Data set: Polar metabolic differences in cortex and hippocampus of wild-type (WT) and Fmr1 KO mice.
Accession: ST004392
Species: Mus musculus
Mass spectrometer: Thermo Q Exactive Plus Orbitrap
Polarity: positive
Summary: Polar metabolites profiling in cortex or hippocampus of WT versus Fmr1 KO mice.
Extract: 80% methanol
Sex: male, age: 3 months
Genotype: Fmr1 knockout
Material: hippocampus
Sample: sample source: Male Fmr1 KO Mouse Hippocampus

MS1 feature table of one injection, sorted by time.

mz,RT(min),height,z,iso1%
688.113,7.72,1.3e5,-,-
296.066,7.74,5.0e5,-,-
746.468,7.74,4.3e5,-,-
247.140,7.74,2.0e5,-,-
813.963,7.74,1.7e5,-,-
895.458,7.74,1.7e5,-,-
192.050,7.74,1.6e5,-,-
766.661,7.74,1.6e5,-,-
187.108,7.74,1.3e5,-,-
825.404,7.74,1.3e5,-,-
688.739,7.74,1.2e5,-,-
640.117,7.74,1.0e5,-,-
766.732,7.74,8.9e4,-,-
265.085,7.76,3.9e5,-,-
252.144,7.76,2.4e5,-,-
640.045,7.76,2.2e5,-,-
354.077,7.76,1.5e5,-,-
337.160,7.76,1.2e5,-,-
355.170,7.79,3.5e5,-,-
746.300,7.79,3.2e5,3,82
689.278,7.79,2.9e5,-,-
114.055,7.79,1.8e5,-,-
250.086,7.79,1.4e5,-,-
157.097,7.79,1.4e5,-,-
279.047,7.79,9.8e4,-,-
768.121,7.81,5.6e5,1,30
194.102,7.81,3.1e5,-,-
256.081,7.81,1.6e5,-,-
361.087,7.84,4.2e5,-,-
125.000,7.84,4.0e5,-,-
333.569,7.84,2.7e5,-,-
290.134,7.84,2.0e5,-,-
286.139,7.84,1.6e5,-,-
223.081,7.84,1.4e5,-,-
197.044,7.84,1.0e5,-,-
559.157,7.86,3.6e5,-,-
121.029,7.86,2.1e5,-,-
689.047,7.88,4.8e5,-,-
688.893,7.88,4.5e5,-,-
746.466,7.91,5.1e5,-,-
746.715,7.91,4.3e5,-,-
283.110,7.91,2.0e5,-,-
426.047,7.93,5.1e5,-,-
307.083,7.93,4.2e5,-,-
258.069,7.95,3.0e5,-,-
83.061,7.98,3.0e5,-,-
345.077,7.98,2.2e5,-,-
814.144,8.03,4.0e5,-,-
249.155,8.07,4.9e5,-,-
542.068,8.10,2.4e5,-,-
264.143,8.19,5.6e5,-,-
135.081,8.21,3.8e5,-,-
91.054,8.21,3.3e5,-,-
130.069,8.31,3.9e5,-,-
87.044,8.38,4.8e5,-,-
120.066,8.38,4.3e5,-,-
169.058,8.38,3.8e5,-,-
225.131,8.38,2.7e5,-,-
189.123,8.40,3.8e5,-,-
147.067,8.40,3.2e5,-,-
130.034,8.40,3.2e5,-,-
189.018,8.40,2.0e5,-,-
367.149,8.45,4.4e5,-,-
230.096,8.45,3.9e5,-,-
173.092,8.45,3.7e5,-,-
171.076,8.47,5.2e5,-,-
167.048,8.47,4.1e5,-,-
112.040,8.47,2.7e5,-,-
523.047,8.47,2.2e5,-,-
160.108,8.47,2.0e5,-,-
125.976,8.47,1.4e5,-,-
647.133,8.50,2.6e5,-,-
143.048,8.50,1.7e5,-,-
192.050,8.50,1.6e5,-,-
124.059,8.50,1.1e5,-,-
751.094,8.52,3.6e5,-,-
95.013,8.52,2.8e5,-,-
130.039,8.52,2.0e5,-,-
127.019,8.54,5.5e5,-,-
152.038,8.54,3.4e5,-,-
278.124,8.54,2.9e5,-,-
398.033,8.54,2.1e5,-,-
172.060,8.57,3.5e5,-,-
683.134,8.57,3.1e5,-,-
479.114,8.59,2.2e5,-,-
229.085,8.59,2.0e5,-,-
107.049,8.59,1.5e5,-,-
237.163,8.59,1.4e5,-,-
523.104,8.62,4.1e5,-,-
308.108,8.62,3.3e5,-,-
126.030,8.62,2.0e5,-,-
116.107,8.62,1.4e5,-,-
648.118,8.62,1.4e5,-,-
202.071,8.64,5.6e5,-,-
86.063,8.64,2.7e5,-,-
756.966,8.64,2.0e5,-,-
425.044,8.64,1.9e5,-,-
273.074,8.64,1.9e5,-,-
142.032,8.64,1.6e5,-,-
604.128,8.64,1.2e5,-,-
86.057,8.66,2.5e5,-,-
79.042,8.69,4.9e5,-,-
139.123,8.69,4.2e5,-,-
689.201,8.69,3.4e5,-,-
291.064,8.69,2.6e5,-,-
104.078,8.69,2.6e5,-,-
184.089,8.69,2.2e5,-,-
210.087,8.69,2.1e5,-,-
104.082,8.69,1.9e5,-,-
70.037,8.69,1.9e5,-,-
388.342,8.69,1.8e5,-,-
104.037,8.69,1.8e5,-,-
670.007,8.69,1.3e5,-,-
104.060,8.71,2.2e5,-,-
239.149,8.71,1.5e5,-,-
77.022,8.71,1.2e5,-,-
245.059,8.73,2.4e5,-,-
91.030,8.73,1.6e5,-,-
116.017,8.73,1.5e5,-,-
130.086,8.76,2.5e5,-,-
688.893,8.78,5.1e5,-,-
104.076,8.78,4.4e5,-,-
298.096,8.78,3.9e5,-,-
688.816,8.78,2.5e5,-,-
443.134,8.78,1.5e5,-,-
104.077,8.80,3.5e5,-,-
162.022,8.80,3.2e5,-,-
346.046,8.80,3.0e5,-,-
491.157,8.80,2.6e5,-,-
76.022,8.80,2.5e5,-,-
104.080,8.80,1.8e5,-,-
151.096,8.80,1.3e5,-,-
171.138,8.80,1.1e5,-,-
148.052,8.83,3.4e5,-,-
384.114,8.83,3.2e5,-,-
615.174,8.83,1.7e5,-,-
102.092,8.83,1.7e5,-,-
263.049,8.83,1.6e5,-,-
814.050,8.83,1.2e5,-,-
198.053,8.85,5.0e5,-,-
87.057,8.85,2.0e5,-,-
150.067,8.85,1.7e5,-,-
228.232,8.85,1.4e5,-,-
187.081,8.85,1.2e5,-,-
238.045,8.87,2.5e5,-,-
166.063,8.87,2.4e5,-,-
211.056,8.87,1.8e5,-,-
746.800,8.87,1.8e5,-,-
345.077,8.87,1.7e5,-,-
222.029,8.90,2.7e5,-,-
611.102,8.90,2.1e5,-,-
399.129,8.90,1.4e5,-,-
98.024,8.92,2.9e5,-,-
136.049,8.92,2.8e5,-,-
168.044,8.94,2.9e5,-,-
427.105,8.94,2.0e5,-,-
76.040,8.94,2.0e5,-,-
264.047,8.94,1.9e5,-,-
214.011,8.94,1.4e5,-,-
746.466,8.97,4.2e5,-,-
340.028,8.97,1.8e5,-,-
184.048,8.99,4.8e5,-,-
184.060,8.99,4.6e5,-,-
85.029,8.99,4.4e5,-,-
814.235,8.99,3.1e5,-,-
148.042,8.99,3.0e5,-,-
689.201,8.99,2.8e5,-,-
93.045,8.99,2.3e5,-,-
148.069,9.02,3.0e5,-,-
184.089,9.02,2.9e5,-,-
184.097,9.02,2.9e5,-,-
157.074,9.02,2.3e5,-,-
195.003,9.02,1.6e5,-,-
156.070,9.02,1.1e5,-,-
84.046,9.04,4.5e5,-,-
70.029,9.04,3.8e5,-,-
98.060,9.04,2.8e5,-,-
95.061,9.04,2.7e5,-,-
336.140,9.04,1.9e5,-,-
759.131,9.06,4.0e5,-,-
706.082,9.06,3.4e5,-,-
249.054,9.06,3.4e5,-,-
115.087,9.06,2.2e5,-,-
242.126,9.06,1.4e5,-,-
113.071,9.09,5.2e5,-,-
706.225,9.09,3.7e5,-,-
224.103,9.09,3.6e5,-,-
96.081,9.09,2.4e5,-,-
114.055,9.09,1.4e5,-,-
855.064,9.09,1.1e5,-,-
148.080,9.11,3.1e5,-,-
177.106,9.11,3.1e5,-,-
706.368,9.11,3.1e5,-,-
450.019,9.11,3.0e5,-,-
799.033,9.11,2.6e5,-,-
688.969,9.11,2.2e5,-,-
284.053,9.11,1.9e5,-,-
388.342,9.11,1.6e5,-,-
689.125,9.13,4.3e5,-,-
70.066,9.13,2.2e5,-,-
